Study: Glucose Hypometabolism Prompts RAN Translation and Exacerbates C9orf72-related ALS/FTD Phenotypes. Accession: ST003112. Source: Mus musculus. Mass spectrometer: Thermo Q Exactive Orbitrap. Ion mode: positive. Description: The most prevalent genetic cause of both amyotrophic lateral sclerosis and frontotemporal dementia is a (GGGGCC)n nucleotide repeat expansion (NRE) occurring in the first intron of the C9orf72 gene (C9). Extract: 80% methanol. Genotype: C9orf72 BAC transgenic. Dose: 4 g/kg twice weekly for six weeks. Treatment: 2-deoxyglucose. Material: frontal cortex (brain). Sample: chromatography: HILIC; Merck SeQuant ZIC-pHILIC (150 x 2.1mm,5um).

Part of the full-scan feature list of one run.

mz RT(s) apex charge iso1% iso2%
199.096 292 6.0e4 - - -
709.921 292 5.8e4 - - -
320.205 292 5.7e4 - - -
332.728 292 4.9e4 - - -
438.587 292 4.4e4 - - -
293.170 293 3.1e5 1 12 -
319.135 293 9.4e4 - - -
170.128 293 8.9e4 - - -
345.736 293 8.4e4 - - -
279.081 293 7.9e4 - - -
428.763 293 7.3e4 - - -
278.140 293 4.4e4 - - -
613.657 293 4.2e4 - - -
244.169 293 4.0e4 - - -
200.107 295 6.6e4 - - -
182.190 297 3.5e5 1 15 -
332.226 297 2.1e5 - - -
115.086 297 1.1e5 - - -
335.021 297 7.8e4 - - -
170.092 297 7.6e4 - - -
377.145 297 5.2e4 - - -
349.200 298 4.7e4 - - -
390.259 298 4.2e4 - - -
263.138 298 4.2e4 - - -
157.133 300 1.0e5 - - -
860.982 300 5.3e4 - - -
456.316 300 5.0e4 - - -
434.254 301 6.0e4 - - -
144.927 301 5.0e4 - - -
422.736 301 4.3e4 - - -
973.524 301 4.1e4 - - -
637.882 301 4.0e4 - - -
345.234 302 2.7e5 - - -
193.123 302 2.5e5 - - -
164.107 302 2.3e5 - - -
111.091 302 2.2e5 - - -
210.112 302 1.8e5 - - -
143.118 302 1.2e5 - - -
367.745 302 1.0e5 - - -
83.062 302 7.0e4 - - -
190.122 302 6.8e4 - - -
232.117 302 5.6e4 - - -
193.133 302 4.9e4 - - -
203.154 302 4.7e4 - - -
146.019 302 4.6e4 - - -
648.683 302 4.0e4 - - -
172.094 304 2.5e5 - - -
307.202 304 2.1e5 - - -
124.112 304 1.3e5 - - -
200.164 304 1.2e5 - - -
116.143 304 9.6e4 - - -
154.122 304 9.0e4 - - -
650.021 304 8.6e4 - - -
523.773 304 8.5e4 - - -
343.874 304 7.7e4 - - -
177.138 304 5.0e4 - - -
202.180 304 4.0e4 - - -
419.739 305 1.0e5 - - -
685.401 305 8.8e4 - - -
596.346 305 8.8e4 - - -
152.143 305 8.0e4 - - -
509.274 305 7.3e4 - - -
442.787 305 6.6e4 - - -
591.350 305 6.1e4 - - -
454.767 305 5.4e4 - - -
150.127 306 4.7e5 1 14 -
144.138 306 4.2e5 - - -
203.139 306 3.2e5 - - -
474.792 306 3.0e5 2 39 -
342.211 306 2.8e5 - - -
506.775 306 1.6e5 - - -
859.979 306 1.4e5 2 73 -
511.331 306 1.1e5 - - -
218.211 306 1.1e5 - - -
426.256 306 9.2e4 - - -
623.038 306 9.0e4 - - -
295.857 306 8.7e4 - - -
533.971 306 6.7e4 - - -
184.112 306 5.7e4 - - -
345.211 306 5.6e4 - - -
513.305 306 5.1e4 - - -
123.091 306 4.4e4 - - -
305.686 307 4.1e5 2 24 -
481.308 307 1.1e5 - - -
719.930 307 9.1e4 - - -
603.848 307 7.7e4 2 57 -
250.179 307 7.0e4 - - -
137.107 307 5.8e4 - - -
180.044 307 4.7e4 - - -
325.218 308 4.0e5 - - -
377.729 308 3.9e5 2 32 -
609.371 308 1.7e5 - - -
364.223 308 9.4e4 - - -
167.092 308 9.4e4 - - -
579.022 308 9.0e4 3 99 -
140.143 308 8.6e4 - - -
642.393 308 8.4e4 2 86 -
140.070 308 8.0e4 - - -
624.871 308 7.5e4 2 68 -
433.267 308 7.3e4 - - -
